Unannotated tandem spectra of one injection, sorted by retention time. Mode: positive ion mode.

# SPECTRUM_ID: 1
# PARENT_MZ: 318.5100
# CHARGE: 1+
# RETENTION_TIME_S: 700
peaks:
77.0807; 34
104.0549; 37
124.1483; 100
142.1610; 38
206.1884; 27
212.9415; 55
259.9151; 66
269.1306; 50
272.8574; 30
290.3542; 31

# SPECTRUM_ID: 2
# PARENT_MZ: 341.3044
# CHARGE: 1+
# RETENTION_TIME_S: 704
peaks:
81.0984; 17
85.1194; 7
89.0691; 1
95.0983; 26
97.1167; 24
99.1219; 2
109.1142; 21
111.1010; 14
123.0886; 17
125.0977; 4
137.1180; 10
151.1338; 5
153.1902; 2
165.1517; 4
179.1565; 2
187.2182; 1
201.1497; 1
215.2625; 2
249.2271; 10
265.2419; 2
267.2030; 32
285.2536; 65
341.3089; 100

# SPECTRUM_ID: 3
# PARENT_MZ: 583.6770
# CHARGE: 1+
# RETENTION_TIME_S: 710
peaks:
183.1670; 5
219.2494; 56
224.8422; 5
293.1773; 4
355.1530; 4
403.1934; 6
413.3011; 5
415.3919; 4
438.3311; 6
471.0956; 4
493.4676; 27
495.3681; 10
497.2055; 4
498.3035; 16
499.1345; 20
501.0099; 8
501.9399; 6
505.5639; 4
508.9848; 9
511.9373; 8
522.9314; 35
523.6736; 9
524.8340; 21
525.7393; 100
527.3369; 22
530.0546; 4
539.4310; 11
542.3347; 4
547.2354; 14
548.2971; 7
551.5816; 12
553.1017; 11
564.6331; 4
565.3504; 38
566.1442; 16
566.8154; 7

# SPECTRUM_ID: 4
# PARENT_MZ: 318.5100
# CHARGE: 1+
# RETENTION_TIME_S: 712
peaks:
106.0914; 23
127.1709; 100
165.2135; 24
187.2046; 22
213.2469; 32
254.3035; 39

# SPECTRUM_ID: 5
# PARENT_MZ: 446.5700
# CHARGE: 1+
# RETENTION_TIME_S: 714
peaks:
104.0312; 10
105.0217; 6
128.0366; 12
146.1287; 3
147.0746; 100

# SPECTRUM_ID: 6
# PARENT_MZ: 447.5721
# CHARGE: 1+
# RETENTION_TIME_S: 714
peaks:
104.1234; 6
105.0666; 7
128.0498; 10
129.1189; 3
147.0943; 100
148.0791; 28
392.2055; 3
430.4147; 3

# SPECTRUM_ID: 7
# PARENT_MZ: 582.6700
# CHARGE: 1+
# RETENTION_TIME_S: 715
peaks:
282.1623; 3
308.3486; 5
311.3415; 9
350.3345; 4
355.3821; 3
386.0335; 4
413.3699; 3
419.0547; 6
428.1084; 3
469.1476; 10
471.3927; 3
476.4348; 6
479.2222; 6
497.1661; 36
498.1699; 17
500.5475; 5
501.1742; 6
504.3753; 3
519.4310; 7
521.5843; 6
522.2857; 35
523.6736; 32
524.5964; 86
526.1545; 100
527.3071; 11
537.8732; 3
540.3245; 3
544.4738; 3
546.2800; 14
547.3200; 24
550.4401; 5
564.3531; 51
565.2449; 45
565.8641; 5
573.5847; 3
577.8854; 5

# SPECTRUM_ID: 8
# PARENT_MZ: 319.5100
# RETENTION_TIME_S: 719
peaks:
81.0558; 10
83.0703; 2
95.0591; 16
97.0773; 3
109.1020; 13
111.1413; 3
121.0978; 8
123.0993; 13
135.1452; 9
137.1068; 11
147.1005; 3
149.1428; 8
151.1385; 8
161.1368; 4
163.1180; 6
165.1462; 6
175.1277; 4
177.1863; 4
179.1575; 5
189.1139; 4
191.1164; 4
193.1432; 2
203.1326; 4
205.1930; 7
207.1999; 5
219.1886; 6
221.2606; 6
231.1836; 3
235.2313; 7
245.2506; 2
249.2209; 6
263.2246; 7
277.3195; 2
301.2699; 100

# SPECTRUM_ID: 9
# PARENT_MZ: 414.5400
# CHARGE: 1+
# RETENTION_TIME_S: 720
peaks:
114.0974; 4
115.0644; 100
301.2028; 4

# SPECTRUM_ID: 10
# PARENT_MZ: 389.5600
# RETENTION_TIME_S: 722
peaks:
89.1099; 100
333.3297; 2
371.3063; 5
372.2477; 6

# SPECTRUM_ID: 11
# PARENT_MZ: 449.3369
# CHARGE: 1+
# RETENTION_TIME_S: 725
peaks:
99.1369; 10
121.1013; 16
123.1427; 10
142.1527; 21
151.1176; 14
189.1482; 11
221.0485; 7
222.1659; 9
239.1793; 11
288.2540; 9
290.3179; 21
291.3403; 18
297.2795; 6
305.2093; 7
309.1583; 13
311.1549; 7
329.0938; 6
332.2705; 8
361.0304; 13
364.1140; 33
373.2760; 15
374.3020; 7
389.1757; 77
392.1162; 7
393.1170; 87
394.3084; 17
408.4413; 12
413.3314; 16
417.2758; 15
418.4264; 6
419.3291; 8
429.8549; 18
431.4010; 100
432.3551; 37
433.1531; 10
441.3052; 7

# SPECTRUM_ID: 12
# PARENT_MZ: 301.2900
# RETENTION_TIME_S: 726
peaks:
93.1056; 7
95.0845; 18
107.1377; 9
109.0960; 22
111.1345; 6
119.0795; 15
121.1548; 41
123.1235; 20
133.1629; 38
135.1041; 48
137.1123; 8
147.1314; 52
149.1509; 38
151.1312; 14
161.1073; 80
163.0931; 30
165.1988; 10
171.0732; 8
175.1657; 100
177.1291; 17
179.2032; 15
189.1686; 74
191.2443; 31
193.2292; 9
203.1028; 50
205.1654; 65
207.1219; 5
217.1654; 45
219.1833; 70
231.1539; 40
233.2562; 7
241.1259; 5
245.1700; 33
259.1965; 15
273.2544; 25
283.2130; 10

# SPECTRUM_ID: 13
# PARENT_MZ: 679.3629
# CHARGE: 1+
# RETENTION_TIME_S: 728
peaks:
291.2369; 3
343.3409; 3
359.2616; 2
512.3810; 3
535.6504; 2
552.4017; 3
553.1786; 2
563.7168; 3
565.3900; 2
594.0780; 18
595.3322; 10
597.2288; 3
598.3965; 4
611.2246; 3
619.1304; 9
620.2643; 9
621.2473; 100
622.3006; 4
623.3491; 5
643.3671; 5
647.5166; 6
659.2900; 2
661.3975; 22
662.4773; 41
663.4141; 9
669.9615; 3
671.9717; 3

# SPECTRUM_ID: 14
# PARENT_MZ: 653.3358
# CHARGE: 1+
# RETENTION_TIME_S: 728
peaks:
117.0099; 2
227.0470; 4
229.0989; 3
241.0628; 1
245.0942; 2
255.0790; 2
281.1302; 4
283.1095; 13
297.1252; 3
311.1410; 9
313.1203; 3
337.1931; 6
339.1720; 2
353.1884; 4
367.2037; 9
369.1831; 3
383.1978; 1
391.1075; 3
447.1698; 7
541.2120; 10
597.2750; 55
621.3134; 2
622.3152; 2
653.3373; 100

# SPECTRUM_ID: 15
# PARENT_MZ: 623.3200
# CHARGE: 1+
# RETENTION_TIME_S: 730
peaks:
147.1171; 2
148.1205; 2
189.1639; 1
190.1676; 1
223.0521; 1
239.0471; 1
240.0505; 1
244.9976; 2
246.0015; 1
295.1096; 1
296.1124; 1
321.0294; 1
322.0321; 1
377.0919; 2
378.0956; 2
379.0973; 1
433.1547; 9
434.1579; 18
435.1605; 12
566.2507; 1
567.2554; 1
623.3176; 100

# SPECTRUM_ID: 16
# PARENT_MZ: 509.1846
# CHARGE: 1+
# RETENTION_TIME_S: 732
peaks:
223.0202; 13
279.1003; 9
397.0299; 5
453.0522; 100
453.7163; 3

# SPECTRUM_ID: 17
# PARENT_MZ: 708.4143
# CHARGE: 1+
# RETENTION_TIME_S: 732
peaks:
329.1526; 5
349.9949; 12
365.9960; 6
442.4354; 7
480.8533; 3
498.5693; 6
519.5138; 2
538.5457; 2
563.3322; 5
569.2572; 5
581.3453; 5
621.3726; 76
622.4025; 100
623.1619; 15
623.7781; 4
648.3704; 6
650.4127; 19
662.7051; 3
668.7420; 16
672.3340; 4
690.5153; 17
691.6552; 22
693.1592; 7

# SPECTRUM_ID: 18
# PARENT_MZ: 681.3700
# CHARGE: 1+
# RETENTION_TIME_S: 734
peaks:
596.6146; 2
608.8391; 4
621.2388; 21
622.2759; 100
625.3964; 3
639.3553; 13
663.4517; 2
673.1216; 2

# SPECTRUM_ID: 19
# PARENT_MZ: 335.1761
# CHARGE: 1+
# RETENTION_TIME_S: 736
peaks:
193.0920; 3
205.0757; 4
213.1607; 8
215.2088; 8
222.9836; 22
231.1609; 3
243.1865; 37
249.0712; 3
253.0940; 2
271.2034; 38
277.1753; 6
279.0311; 100
281.0811; 8

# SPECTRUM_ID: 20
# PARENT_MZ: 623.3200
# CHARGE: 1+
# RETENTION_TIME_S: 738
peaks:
147.1170; 2
148.1201; 1
189.1642; 1
216.1464; 1
223.0516; 1
224.0560; 1
244.9975; 1
245.9991; 1
271.2044; 1
272.2085; 1
273.2113; 1
279.1138; 1
280.1180; 1
281.1207; 1
296.1136; 1
321.0290; 1
377.0919; 1
378.0958; 2
379.0977; 1
433.1542; 5
434.1571; 13
435.1598; 12
454.1248; 1
455.1307; 1
509.1711; 1
510.1873; 1
511.1909; 2
567.2521; 1
623.3169; 100

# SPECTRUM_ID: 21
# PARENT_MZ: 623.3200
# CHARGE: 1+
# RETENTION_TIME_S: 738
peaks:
215.1551; 2
216.0597; 3
241.1523; 4
242.2050; 4
243.1945; 3
271.1869; 6
272.2267; 9
273.2509; 6
278.9387; 3
280.0481; 3
335.1756; 6
336.1382; 9
337.1450; 7
433.1524; 4
434.1414; 9
435.1161; 6
454.0540; 2
455.0494; 3
509.1764; 3
510.1710; 15
511.1602; 30
565.3609; 2
566.3073; 26
567.2136; 100

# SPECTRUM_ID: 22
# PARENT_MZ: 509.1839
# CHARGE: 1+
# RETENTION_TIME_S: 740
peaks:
223.0227; 14
279.1104; 8
397.0090; 5
453.1106; 100

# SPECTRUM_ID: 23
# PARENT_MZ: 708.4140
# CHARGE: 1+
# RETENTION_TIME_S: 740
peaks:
227.1302; 3
248.1617; 3
329.0240; 4
341.7968; 18
369.1795; 12
373.3621; 10
492.8298; 7
494.5605; 21
548.3159; 9
578.3116; 15
590.3743; 8
591.0203; 7
595.5356; 8
612.5995; 8
621.3601; 79
622.3342; 100
623.6749; 46
626.4625; 13
645.7292; 4
646.6038; 9
647.4335; 30
648.6404; 15
662.7349; 3
672.7082; 22
676.3289; 9
689.1323; 15
690.2381; 12
691.4606; 41
692.3192; 7
694.4638; 9

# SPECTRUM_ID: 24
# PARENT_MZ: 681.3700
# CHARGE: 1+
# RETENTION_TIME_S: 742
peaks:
262.3202; 4
362.0229; 6
406.4409; 2
433.3253; 4
500.5397; 10
501.5508; 4
519.3919; 3
534.5414; 3
565.3517; 2
583.2089; 2
596.0153; 12
598.0947; 3
599.4998; 4
605.1311; 2
607.0864; 6
621.2972; 35
622.4075; 100
623.4148; 14
624.1060; 2
625.3333; 3
626.2207; 3
630.9047; 3
639.1650; 7
642.7213; 4
643.4611; 6
647.5396; 4
663.2628; 25
664.4073; 6
669.8964; 3
671.0523; 2
673.2172; 5

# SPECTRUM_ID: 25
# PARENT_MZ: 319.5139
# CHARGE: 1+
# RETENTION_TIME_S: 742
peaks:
81.1032; 7
95.1202; 18
97.0847; 4
111.1153; 7
121.1352; 7
123.1009; 10
133.1541; 3
135.1601; 6
137.0950; 10
147.1620; 3
149.1921; 7
151.1131; 8
161.1432; 2
165.1966; 4
179.2078; 5
191.2315; 3
203.2122; 4
219.2350; 4
221.2022; 9
235.2538; 7
237.2933; 2
249.1950; 8
260.9871; 3
263.1930; 7
301.2817; 100
302.1768; 4

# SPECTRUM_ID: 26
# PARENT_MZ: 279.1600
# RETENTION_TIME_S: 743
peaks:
149.0234; 100
205.0404; 4
215.1435; 5
223.0521; 45

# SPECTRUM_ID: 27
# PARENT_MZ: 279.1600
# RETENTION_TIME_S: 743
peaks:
149.0826; 20
167.0644; 5
205.0555; 100
215.1528; 4
223.0938; 10

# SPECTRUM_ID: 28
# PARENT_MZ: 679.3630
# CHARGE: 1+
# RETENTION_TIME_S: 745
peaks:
194.9744; 5
291.3484; 15
318.2208; 6
335.3582; 23
341.4037; 12
361.0014; 12
413.0863; 9
494.1906; 19
503.1111; 31
523.5488; 21
615.1090; 21
619.4445; 32
620.8160; 9
621.8355; 9
623.3690; 6
661.5695; 58
662.4594; 100

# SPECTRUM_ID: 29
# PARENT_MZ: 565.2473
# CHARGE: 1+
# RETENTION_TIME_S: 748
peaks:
215.1357; 4
241.2013; 3
271.1782; 10
279.1581; 5
335.2176; 19
453.1918; 6
479.8741; 3
480.7603; 4
505.1234; 5
506.3357; 2
507.1931; 3
509.1547; 100
510.0358; 2
547.4398; 7
548.3279; 6

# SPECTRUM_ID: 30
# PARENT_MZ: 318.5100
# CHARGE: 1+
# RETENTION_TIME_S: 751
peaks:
76.9941; 11
127.1229; 100
135.0707; 10
153.1988; 15
175.0504; 57
182.0924; 11
197.2085; 11
199.2458; 9
200.2310; 10
222.0969; 15
233.1125; 12
236.1862; 18
256.2758; 13
261.1154; 10
262.1394; 24
263.1389; 10
283.6973; 14
300.3486; 22
301.2618; 30
314.8767; 13

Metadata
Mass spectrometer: LTQ Velos ETD
Preparation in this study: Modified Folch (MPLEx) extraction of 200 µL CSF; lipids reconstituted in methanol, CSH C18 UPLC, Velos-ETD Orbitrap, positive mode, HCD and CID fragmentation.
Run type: pooled QC
Method: lipidomics LC-MS/MS positive mode
Dataset: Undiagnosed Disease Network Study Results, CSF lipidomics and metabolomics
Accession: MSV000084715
